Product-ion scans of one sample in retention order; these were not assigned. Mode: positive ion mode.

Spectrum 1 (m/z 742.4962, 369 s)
M/Z	abundance
101.0907	159
117.0851	76
159.1368	124
215.1418	80
433.2953	85
445.2852	76
447.2852	76
619.3877	77
719.4928	95
739.5703	183
740.5135	82
740.5664	129
740.8272	224
742.4897	999

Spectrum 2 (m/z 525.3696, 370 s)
M/Z	abundance
197.0711	53
199.0850	39
260.0767	106
272.1566	37
273.0872	38
329.1442	71
330.1537	58
369.2091	42
386.2224	364
387.2261	600
388.2318	235
522.6001	269
523.5827	58
525.3665	999

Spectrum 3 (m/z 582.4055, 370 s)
M/Z	abundance
81.0289	31
113.1293	47
139.1047	27
173.1573	30
195.0649	31
214.1564	36
241.1313	36
311.1632	35
399.2864	40
558.0084	45
579.6665	29
580.3858	30
580.4314	144
582.4041	999

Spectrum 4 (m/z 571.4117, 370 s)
M/Z	abundance
81.0262	552
115.1084	505
117.0915	447
173.1504	999
185.1301	505
214.1524	685
215.1242	232
233.1824	296
317.1715	389
337.1059	691
365.2832	226
371.2357	325
429.2858	285
569.4490	587

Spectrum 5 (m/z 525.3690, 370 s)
M/Z	abundance
97.0985	31
260.0795	83
272.1537	34
329.1491	150
369.2148	78
385.2164	32
386.2193	301
387.2299	493
388.2314	202
503.3468	32
522.5999	283
523.1292	30
523.6080	132
525.3703	999

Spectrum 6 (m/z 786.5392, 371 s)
M/Z	abundance
101.0896	54
159.1236	31
175.1311	37
178.1237	32
217.1819	41
338.1070	33
365.1421	50
679.4570	37
750.4745	34
783.5981	60
783.6451	33
784.5717	50
785.0165	30
786.5398	999

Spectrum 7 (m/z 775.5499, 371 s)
M/Z	abundance
115.0705	120
117.0871	239
175.1317	132
186.1242	170
215.1462	116
244.1655	252
302.2090	130
360.7525	119
447.2882	185
505.3309	125
679.4684	170
771.6300	999
772.6370	776
773.6370	277

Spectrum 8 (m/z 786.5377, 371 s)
M/Z	abundance
115.0725	18
117.0889	22
159.1337	17
175.1316	17
244.1659	18
273.1867	22
313.1959	17
365.1330	20
783.5720	21
783.6159	20
784.0677	49
784.2104	21
784.5573	78
786.5388	999

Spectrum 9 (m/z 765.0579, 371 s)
M/Z	abundance
87.0378	281
99.0751	305
108.0810	999
115.0709	279
117.0868	748
137.1031	482
157.1195	504
166.1245	486
175.1308	646
195.1460	345
204.1514	290
231.1576	286
233.1749	910
291.2176	408

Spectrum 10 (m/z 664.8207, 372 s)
M/Z	abundance
87.0396	250
99.0755	391
101.0913	297
108.0822	631
115.0715	478
117.0879	967
137.1049	268
157.1189	320
175.1317	999
233.1747	728
291.2132	239
661.4328	300
661.9501	268
662.4536	259

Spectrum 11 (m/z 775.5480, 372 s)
M/Z	abundance
117.0865	999
175.1308	502
186.1230	617
215.1437	814
244.1643	848
273.1852	567
302.2081	640
302.7089	514
331.2305	412
389.2546	493
447.2964	575
505.3441	412
771.6349	797
772.6383	738

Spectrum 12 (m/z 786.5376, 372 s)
M/Z	abundance
117.0903	14
186.1265	13
215.1449	16
273.1899	12
291.2448	14
366.1388	13
505.3456	15
563.3784	12
783.5217	12
783.6111	37
784.0618	40
784.5046	13
784.5590	26
786.5385	999

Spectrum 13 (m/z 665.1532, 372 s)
M/Z	abundance
99.0771	291
108.0824	296
115.0695	322
117.0872	999
137.1028	296
157.1161	180
159.1372	201
166.1268	301
175.1292	880
233.1747	486
495.2678	211
662.4594	230
663.4664	344
663.5204	204

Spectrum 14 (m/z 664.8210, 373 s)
M/Z	abundance
87.0393	195
108.0790	245
115.0731	321
117.0873	657
118.0916	138
137.1031	338
157.1201	195
159.1330	144
166.1225	251
175.1317	999
195.1500	133
233.1747	477
661.4589	135
662.4993	161

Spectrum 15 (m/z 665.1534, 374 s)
M/Z	abundance
89.0541	199
99.0762	233
108.0810	225
115.0715	187
117.0853	688
137.1034	291
166.1288	233
175.1321	999
233.1731	299
291.2169	138
407.2952	132
541.4034	161
663.4688	325
663.5124	138

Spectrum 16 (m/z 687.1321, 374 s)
M/Z	abundance
117.0880	177
133.0796	52
175.1287	55
207.1452	51
233.1762	93
247.8294	69
267.1774	46
291.2171	58
683.5618	60
684.5738	61
685.1405	55
685.4401	83
685.4983	80
687.1345	999

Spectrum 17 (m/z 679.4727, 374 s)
M/Z	abundance
99.0750	50
117.0862	53
175.1300	53
186.1203	86
247.8271	77
248.1662	64
337.1032	468
338.1064	114
365.1372	999
366.1389	260
380.2490	65
409.7726	58
438.2910	110
676.8334	55

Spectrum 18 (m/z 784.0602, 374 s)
M/Z	abundance
157.0989	376
159.1353	564
175.1260	282
244.1644	391
360.2478	272
365.1327	481
389.7721	300
447.3070	467
505.3345	282
563.3741	438
621.4080	308
679.4564	279
781.5919	449
784.0522	999

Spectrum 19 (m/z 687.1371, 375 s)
M/Z	abundance
99.0743	81
108.0796	63
115.0708	63
117.0870	93
175.1293	112
337.1055	66
389.2463	64
683.5842	99
684.5751	107
685.1445	70
685.4636	110
685.5137	72
685.6295	93
687.1353	999

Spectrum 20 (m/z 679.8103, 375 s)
M/Z	abundance
81.0275	59
117.0880	98
175.1245	58
247.8296	58
337.1059	557
338.1091	107
365.1363	999
366.1384	172
438.2852	65
467.8143	58
496.8306	63
677.2225	62
677.4245	95
677.6448	80

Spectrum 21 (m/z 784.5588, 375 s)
M/Z	abundance
103.0678	452
117.0875	653
159.1363	565
175.1312	729
186.1207	779
217.1835	647
233.1709	760
302.2195	452
389.2575	477
505.3383	798
563.3762	653
737.4974	509
781.6140	986
784.5656	999

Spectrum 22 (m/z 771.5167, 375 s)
M/Z	abundance
117.0864	453
175.1323	549
186.1214	489
215.1454	479
233.1792	439
244.1630	415
273.1871	404
447.2953	440
505.3320	322
563.3783	303
621.4135	272
679.4633	254
737.5045	307
771.5123	999

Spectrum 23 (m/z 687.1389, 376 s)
M/Z	abundance
115.0763	39
117.0860	109
159.1354	95
175.1289	41
177.1086	44
233.1740	74
305.8771	71
683.5758	130
684.4649	41
684.5811	77
685.3925	47
685.4329	48
685.4748	87
687.1353	999

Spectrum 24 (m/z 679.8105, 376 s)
M/Z	abundance
117.0890	46
186.1242	101
247.8278	64
267.1797	73
273.1854	55
337.1052	363
338.1109	59
365.1360	999
366.1416	205
409.7687	72
438.2905	78
525.3576	57
677.0198	59
677.4490	63

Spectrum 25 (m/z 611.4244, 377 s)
M/Z	abundance
101.0931	34
115.1108	49
173.1506	38
175.1335	22
205.1851	30
243.1731	23
280.2660	29
352.2604	27
401.9015	24
425.3839	39
592.0043	23
608.4896	24
609.5092	30
611.4240	999

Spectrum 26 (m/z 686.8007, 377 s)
M/Z	abundance
81.0268	36
101.0905	35
117.0857	152
159.1333	67
175.1319	115
176.1347	28
195.1459	34
204.1610	35
233.1821	71
517.8256	28
683.5765	173
684.4781	33
684.5833	143
686.8018	999

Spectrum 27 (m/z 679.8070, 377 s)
M/Z	abundance
117.0879	97
235.1592	39
247.8258	44
305.8696	58
337.1056	434
338.1065	111
365.1374	999
366.1383	201
438.2914	79
438.7913	41
447.3001	67
467.3110	56
496.3274	52
676.6328	60

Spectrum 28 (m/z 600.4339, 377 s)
M/Z	abundance
81.0238	244
115.1088	999
117.0871	561
173.1509	610
175.1277	237
185.1306	689
214.1527	863
231.1940	343
233.1747	157
243.1824	404
255.1596	131
289.2383	148
347.2811	157
600.4267	160

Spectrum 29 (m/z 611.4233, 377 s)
M/Z	abundance
85.0942	20
87.0779	24
117.0854	32
159.1446	24
173.1529	21
185.1348	31
214.1537	44
229.0359	19
258.1563	21
425.3812	36
425.4155	24
592.6454	22
609.4973	43
611.4242	999

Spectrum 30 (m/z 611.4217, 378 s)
M/Z	abundance
100.0461	22
115.1101	27
117.0856	37
159.1362	31
175.1255	22
205.2028	25
219.1841	20
356.2371	24
423.3701	28
549.7191	20
573.3068	23
609.4454	29
609.5010	32
611.4232	999

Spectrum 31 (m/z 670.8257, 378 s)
M/Z	abundance
81.0267	385
87.0400	380
108.0814	460
115.0706	426
117.0871	999
137.1041	999
157.1200	282
166.1257	442
175.1309	770
186.1222	621
195.1476	411
215.1512	644
233.1742	855
273.1885	426

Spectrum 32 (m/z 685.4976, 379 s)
M/Z	abundance
81.0266	119
99.0746	257
101.0926	136
115.0720	136
117.0831	173
159.1372	315
175.1317	209
267.1796	146
337.1022	215
447.3064	140
679.4485	119
682.4528	123
683.4339	127
683.5802	999

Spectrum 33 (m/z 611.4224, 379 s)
M/Z	abundance
101.0942	50
117.0881	85
133.0831	42
146.1072	30
175.1312	46
214.1590	56
219.1171	30
261.1110	38
337.1030	57
365.1353	41
591.0839	32
608.8922	62
609.4387	68
611.4252	999

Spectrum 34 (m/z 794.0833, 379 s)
M/Z	abundance
101.0919	193
108.0820	219
115.0736	412
117.0878	999
137.1027	228
159.1357	447
166.1255	520
175.1321	638
233.1681	257
262.1937	384
291.2140	254
337.1041	197
790.1972	225
792.4907	190

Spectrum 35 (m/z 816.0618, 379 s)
M/Z	abundance
101.0955	63
117.0861	113
159.1355	75
175.1283	63
217.1743	79
233.1749	65
325.2292	68
337.1058	136
537.3564	77
813.0865	61
813.5845	77
813.6453	96
814.5538	269
816.0593	999

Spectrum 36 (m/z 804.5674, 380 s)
M/Z	abundance
101.0908	553
115.0722	346
117.0876	999
157.1181	353
159.1342	487
175.1313	858
186.1223	799
215.1453	418
244.1659	435
273.1851	645
302.2058	338
389.2551	356
447.2875	510
505.3300	423

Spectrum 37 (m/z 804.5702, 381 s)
M/Z	abundance
99.0762	311
117.0870	516
157.1164	311
159.1356	522
175.1300	519
186.1241	815
215.1443	801
233.1771	359
244.1651	776
273.1872	999
302.2087	631
331.2271	307
563.3763	318
804.5677	302

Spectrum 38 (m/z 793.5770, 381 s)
M/Z	abundance
99.0761	368
108.0811	426
115.0718	367
117.0884	999
137.1029	456
145.1205	267
157.1186	281
159.1367	279
166.1259	446
175.1305	930
204.1520	385
233.1739	654
291.2162	426
790.1871	288

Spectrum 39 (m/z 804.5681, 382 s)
M/Z	abundance
175.1320	752
186.1224	999
215.1431	690
233.1745	424
244.1650	814
273.1857	675
302.2081	678
331.2254	424
389.2523	448
447.2914	594
505.3343	519
621.4184	429
679.4565	494
801.0355	453

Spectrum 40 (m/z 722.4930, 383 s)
M/Z	abundance
383.1408	48
439.2042	103
440.2044	50
495.2672	155
496.2711	81
551.3291	261
552.3307	66
607.3895	356
608.3914	181
609.3967	58
663.4534	999
664.4575	424
665.4609	117
685.4373	141

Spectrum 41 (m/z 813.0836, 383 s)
M/Z	abundance
117.0880	740
175.1311	498
186.1227	335
233.1732	325
273.1861	404
389.2538	301
505.3289	311
679.4702	318
804.5640	332
810.7676	588
811.0256	684
811.2830	608
811.5225	349
813.0781	999

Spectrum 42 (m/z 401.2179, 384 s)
M/Z	abundance
163.0692	91
177.9795	84
199.0782	96
338.9890	60
347.9900	67
352.6780	999
353.1837	167
353.6725	303
354.1815	134
354.6892	67
361.1877	60
378.0044	93
388.0110	120
399.3065	430

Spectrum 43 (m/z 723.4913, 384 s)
M/Z	abundance
383.1413	48
439.2033	86
495.2656	203
496.2672	60
551.3318	315
552.3358	89
607.3917	425
608.3950	141
609.4023	47
663.4539	999
664.4590	484
665.4623	87
685.4353	308
686.4387	79

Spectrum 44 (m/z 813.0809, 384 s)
M/Z	abundance
115.0705	267
117.0881	257
159.1386	423
215.1453	297
217.1802	408
389.2582	294
447.2910	218
563.3787	368
810.5185	248
810.7702	362
811.0228	527
811.2729	239
811.5222	300
813.0803	999

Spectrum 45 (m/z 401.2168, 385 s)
M/Z	abundance
117.9514	81
163.0731	87
177.9869	85
278.0761	72
317.9930	70
338.9865	96
347.9906	106
352.6796	999
353.1796	354
353.6811	290
354.1811	70
367.9978	75
377.9744	68
399.3116	332

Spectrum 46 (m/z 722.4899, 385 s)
M/Z	abundance
383.1414	52
439.1969	90
495.2669	196
496.2686	60
551.3307	328
552.3310	143
607.3929	404
608.3955	137
609.3991	30
663.4540	999
664.4557	506
665.4583	132
685.4339	190
686.4367	54

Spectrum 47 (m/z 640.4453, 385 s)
M/Z	abundance
81.0640	37
117.0861	66
161.1127	39
210.1104	39
218.1749	33
322.2248	31
325.1991	62
337.1093	33
350.2581	32
415.0920	31
637.5175	41
638.5466	32
638.6219	40
640.4450	999

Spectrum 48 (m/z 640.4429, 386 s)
M/Z	abundance
81.0246	45
115.1130	29
173.1526	37
177.1126	30
217.0973	48
217.1779	28
411.3560	33
477.1065	32
536.8820	31
637.5975	39
638.4652	30
638.5919	33
638.6191	33
640.4419	999

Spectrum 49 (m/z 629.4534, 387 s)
M/Z	abundance
81.0264	435
101.0932	291
115.1093	384
117.0864	388
173.1506	628
175.1292	224
185.1347	999
214.1544	657
231.1924	560
233.1767	240
243.1734	429
301.2165	269
429.2851	205
627.4688	259

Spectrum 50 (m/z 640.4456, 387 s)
M/Z	abundance
80.0454	21
117.0880	19
168.1229	34
217.0958	27
325.1951	37
337.0971	30
398.3834	19
485.3133	20
517.2610	20
565.8797	19
637.4602	22
638.4662	19
638.6009	21
640.4442	999

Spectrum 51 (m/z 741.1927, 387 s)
M/Z	abundance
167.0538	180
225.0444	214
239.0953	410
281.0508	206
299.0635	999
300.0660	268
355.0671	403
359.0307	182
361.0260	223
415.0353	304
429.0839	386
430.0886	212
503.1061	579
504.1037	369

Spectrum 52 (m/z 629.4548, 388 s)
M/Z	abundance
101.0913	240
115.1078	689
117.0890	240
159.1389	160
173.1527	807
175.1306	242
185.1312	287
214.1546	999
231.1921	220
243.1788	245
272.1928	307
371.2388	150
603.3959	167
627.4690	315

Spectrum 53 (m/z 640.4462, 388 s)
M/Z	abundance
146.1027	22
173.1468	20
185.1289	19
193.0819	36
214.1505	35
233.1785	32
236.1472	20
325.1997	32
337.1115	88
341.2003	25
347.2573	23
365.1240	19
637.9576	76
640.4448	999

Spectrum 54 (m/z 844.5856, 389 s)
M/Z	abundance
117.1050	66
133.0836	77
175.1266	156
217.1753	125
505.3350	82
595.9118	67
799.5107	85
804.3824	63
840.6668	75
841.5839	61
841.6382	67
842.1110	116
842.5560	84
844.5824	999

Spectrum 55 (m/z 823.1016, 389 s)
M/Z	abundance
108.0805	266
117.0872	772
157.1204	213
159.1368	266
175.1317	999
195.1491	385
204.1541	548
233.1752	412
234.1768	194
262.1961	221
263.2021	180
291.2148	473
407.3040	174
821.5327	290

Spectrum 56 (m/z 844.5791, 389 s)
M/Z	abundance
99.0753	46
117.0894	63
159.1357	125
215.1442	45
217.1804	49
302.2145	36
337.1046	37
389.2806	43
840.6703	58
841.5836	50
841.9232	49
842.1002	92
842.6051	77
844.5838	999

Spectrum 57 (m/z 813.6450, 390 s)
M/Z	abundance
103.0714	80
159.1376	266
186.1282	103
217.1767	177
236.1644	94
337.0997	108
349.2698	83
496.3289	161
525.3504	106
810.5031	149
810.7879	248
811.0341	248
811.6363	227
813.6403	999

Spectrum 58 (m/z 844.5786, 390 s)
M/Z	abundance
117.0872	33
118.0882	33
175.1304	33
177.1159	20
217.1759	25
233.1736	31
244.1663	31
360.2497	29
833.5680	20
841.5852	21
841.9153	33
842.1022	116
842.6028	115
844.5806	999

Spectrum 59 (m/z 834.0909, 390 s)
M/Z	abundance
115.0708	405
117.0863	999
157.0992	402
175.1307	374
185.1153	452
186.1197	819
215.1448	472
389.2610	637
447.2950	446
505.3356	597
621.4094	585
679.4634	426
737.5042	429
795.5465	463

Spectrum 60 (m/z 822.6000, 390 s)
M/Z	abundance
87.0397	311
101.0908	249
108.0816	498
117.0870	916
157.1193	243
159.1349	311
175.1314	999
176.1322	202
195.1475	282
204.1519	380
233.1746	842
262.1947	513
291.2140	519
337.1017	296

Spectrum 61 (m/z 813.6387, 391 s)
M/Z	abundance
117.0895	436
159.1384	194
215.1437	132
217.1785	169
283.2776	117
337.1039	134
365.1251	114
810.5291	161
810.7867	216
811.0334	244
811.2889	183
811.5156	189
811.6278	280
813.6433	999

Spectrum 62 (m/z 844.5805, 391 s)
M/Z	abundance
101.0907	16
159.1331	13
175.1320	22
244.1701	15
272.1783	15
505.3366	23
563.3815	25
834.0877	19
841.0889	24
841.5996	21
841.6595	14
842.1041	83
842.5993	72
844.5787	999

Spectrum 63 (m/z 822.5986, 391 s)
M/Z	abundance
101.0943	206
108.0811	318
115.0688	183
117.0878	884
137.1066	280
157.1208	329
159.1363	281
166.1255	252
175.1319	999
204.1543	364
233.1736	586
262.1960	522
291.2159	573
350.2582	182

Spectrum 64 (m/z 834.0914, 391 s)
M/Z	abundance
117.0882	691
159.1368	626
186.1236	971
215.1441	580
233.1747	573
244.1665	709
273.1852	999
389.2581	795
447.2920	888
505.3331	775
679.4580	704
795.5411	590
830.0619	724
830.5571	555

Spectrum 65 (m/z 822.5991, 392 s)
M/Z	abundance
99.0762	288
101.0918	275
108.0814	238
115.0721	229
117.0882	819
137.1043	280
157.1218	231
166.1255	238
175.1309	962
204.1526	311
233.1739	999
262.1959	491
291.2159	525
320.2406	231

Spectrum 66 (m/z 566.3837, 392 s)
M/Z	abundance
81.0264	35
121.0603	123
135.0799	40
137.0575	130
138.0545	55
155.0686	28
163.0746	33
179.0683	51
249.1856	126
250.1869	29
276.1960	44
291.1958	999
292.2002	228
293.2116	34

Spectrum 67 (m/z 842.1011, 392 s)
M/Z	abundance
101.0918	318
117.0873	318
157.1011	369
157.1209	327
175.1326	471
215.1529	261
217.1794	257
294.2087	275
331.2266	364
389.2641	266
621.4169	313
838.5616	360
839.6530	999
842.0975	868

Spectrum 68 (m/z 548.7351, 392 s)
M/Z	abundance
95.0794	185
99.0800	213
108.0834	407
117.0856	467
118.0906	250
159.1374	222
166.1239	314
175.1287	999
176.1339	222
298.3398	213
337.1042	301
425.3110	208
541.3889	204
546.7102	185

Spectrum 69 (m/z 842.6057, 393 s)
M/Z	abundance
101.0912	539
159.1358	368
186.1198	461
206.1383	309
365.1395	318
389.2477	327
447.2947	507
505.3460	405
563.3782	557
621.4172	562
679.4590	424
839.6577	857
840.6641	999
842.6123	792

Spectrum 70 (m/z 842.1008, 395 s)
M/Z	abundance
117.0882	300
159.1355	330
175.1349	243
186.1222	252
215.1458	576
233.1725	513
302.2049	243
389.2504	294
447.2982	321
563.3915	243
679.4604	252
839.6185	378
839.6533	495
842.1030	999

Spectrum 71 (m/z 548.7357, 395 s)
M/Z	abundance
99.0744	372
108.0791	675
115.0739	134
117.0874	999
137.1052	276
157.1166	172
166.1247	193
175.1273	338
204.1586	148
215.1573	145
233.1723	382
298.3447	200
337.1123	148
494.0449	138

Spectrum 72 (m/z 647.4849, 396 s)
M/Z	abundance
101.0941	48
115.1078	70
117.0888	74
173.1517	68
175.1308	117
233.1750	58
234.1777	29
291.2142	35
337.1046	999
338.1060	79
643.5181	32
644.5142	100
645.5984	31
645.6809	26

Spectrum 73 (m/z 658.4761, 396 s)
M/Z	abundance
81.0259	361
115.1062	549
116.1113	297
117.0856	520
159.1361	204
173.1542	913
175.1330	523
185.1324	999
214.1531	747
217.1792	214
231.1918	268
233.1769	236
243.1752	418
656.6911	265

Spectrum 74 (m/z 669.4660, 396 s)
M/Z	abundance
101.0928	84
108.0823	117
117.0870	68
133.0838	61
137.1011	72
166.1250	129
175.1295	184
217.1832	85
233.1718	114
244.1651	70
666.9872	89
667.5469	189
667.9363	96
669.4653	999

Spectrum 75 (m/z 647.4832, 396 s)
M/Z	abundance
101.0898	48
115.1080	131
117.0870	215
173.1523	116
174.1516	41
175.1285	110
294.7081	33
337.1043	999
338.1075	100
349.2602	39
644.5137	129
645.4178	71
645.4713	47
645.5208	60

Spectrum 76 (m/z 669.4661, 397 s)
M/Z	abundance
99.0752	49
101.0928	47
117.0831	84
166.1272	41
217.1770	48
255.1724	34
325.1971	47
365.1368	33
666.9883	38
667.4438	69
667.5452	46
667.7949	33
667.9391	68
669.4632	999

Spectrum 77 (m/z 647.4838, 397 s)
M/Z	abundance
101.0928	34
115.1077	101
117.0872	118
159.1321	48
173.1484	61
175.1322	105
233.1720	30
236.1677	30
337.1041	999
338.1071	111
643.5117	54
644.5115	171
644.5907	47
645.5096	71

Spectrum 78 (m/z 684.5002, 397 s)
M/Z	abundance
87.0387	280
99.0747	348
108.0805	999
115.0730	458
117.0875	965
137.1032	366
157.1199	186
175.1293	549
176.1345	170
262.1940	167
291.2079	170
349.2610	214
365.1332	243
366.1484	277

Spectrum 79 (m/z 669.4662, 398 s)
M/Z	abundance
108.0827	34
115.0714	32
117.0884	108
159.1391	55
173.1499	52
175.1297	63
186.1238	35
214.1548	48
666.9911	60
667.4286	61
667.5466	125
667.6818	35
667.7917	54
669.4646	999

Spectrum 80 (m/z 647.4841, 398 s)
M/Z	abundance
101.0875	39
115.1078	122
117.0857	103
175.1295	165
178.1245	39
203.1698	39
233.1828	60
291.2112	44
337.1048	999
338.1055	173
644.5191	206
645.4253	71
645.4648	45
645.5165	85

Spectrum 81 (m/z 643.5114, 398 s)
M/Z	abundance
87.0385	45
101.0907	67
117.0855	175
146.1102	58
175.1305	120
177.1088	89
215.1380	50
231.1996	59
271.1781	50
279.0517	51
333.2400	55
376.0110	48
633.4011	56
643.5105	999

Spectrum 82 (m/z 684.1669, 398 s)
M/Z	abundance
87.0389	328
108.0804	487
115.0704	184
117.0857	551
137.1035	184
157.1205	181
166.1261	351
175.1326	999
195.1485	231
233.1754	462
291.2124	284
338.1061	261
365.1357	253
366.1403	459

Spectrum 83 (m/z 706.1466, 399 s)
M/Z	abundance
99.0767	38
101.0915	69
117.0869	159
133.0835	70
159.1310	69
166.1245	54
174.1274	41
175.1284	126
193.7718	56
291.2169	40
365.1350	999
366.1382	110
621.4244	48
706.1492	351

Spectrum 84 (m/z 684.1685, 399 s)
M/Z	abundance
87.0391	258
101.0905	471
108.0821	489
115.0722	319
117.0863	999
137.1042	343
175.1314	495
176.1344	197
231.1630	149
233.1717	258
291.2193	185
349.2578	261
365.1319	346
366.1406	331

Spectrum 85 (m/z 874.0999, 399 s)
M/Z	abundance
117.0878	153
159.1348	308
175.1320	82
186.1294	97
217.1053	116
217.1746	122
291.2184	56
621.4168	67
844.5602	58
871.1220	132
872.0857	83
872.1928	61
872.5940	448
874.1006	999

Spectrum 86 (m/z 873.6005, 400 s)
M/Z	abundance
101.0967	75
117.0870	77
157.0969	67
159.1344	51
215.1380	54
217.1016	54
233.1740	62
291.2175	53
469.0076	48
621.4398	58
871.1187	101
871.6232	91
871.8118	59
873.6009	999

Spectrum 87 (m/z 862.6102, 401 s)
M/Z	abundance
101.0922	398
117.0875	999
175.1314	564
185.1138	533
215.1439	358
233.1767	398
244.1658	728
273.1843	517
302.2076	621
331.2286	392
389.2560	404
505.3492	358
859.0869	449
859.5767	469

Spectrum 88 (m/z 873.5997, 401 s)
M/Z	abundance
117.0879	57
159.1365	72
175.1285	40
186.1174	26
217.1799	59
302.2039	32
309.2780	29
331.2171	34
621.4133	29
870.0600	30
871.1245	62
871.6196	80
871.6768	65
873.6033	999

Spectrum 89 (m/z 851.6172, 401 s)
M/Z	abundance
99.0752	213
108.0826	485
115.0734	289
117.0864	547
137.1045	452
157.1199	306
159.1356	210
166.1255	471
175.1295	999
176.1371	280
204.1533	241
233.1738	808
262.1915	253
291.2194	390

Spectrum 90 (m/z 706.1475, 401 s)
M/Z	abundance
108.0809	146
117.0896	149
137.1039	102
157.1208	141
175.1326	208
233.1690	169
236.1619	75
347.1300	70
365.1348	999
366.1423	250
389.2470	132
409.2686	64
679.4692	89
706.1500	827

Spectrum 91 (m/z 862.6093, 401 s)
M/Z	abundance
99.0763	418
101.0919	536
115.0700	476
117.0885	999
175.1310	760
186.1235	423
233.1750	423
244.1662	702
273.1880	732
302.2057	523
679.4576	438
858.5845	608
859.0828	675
859.5803	745

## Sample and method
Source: Homo sapiens
MS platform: maXis
Run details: material: skin; clinical group: healthy
Project: DrugMetabolism
Accession: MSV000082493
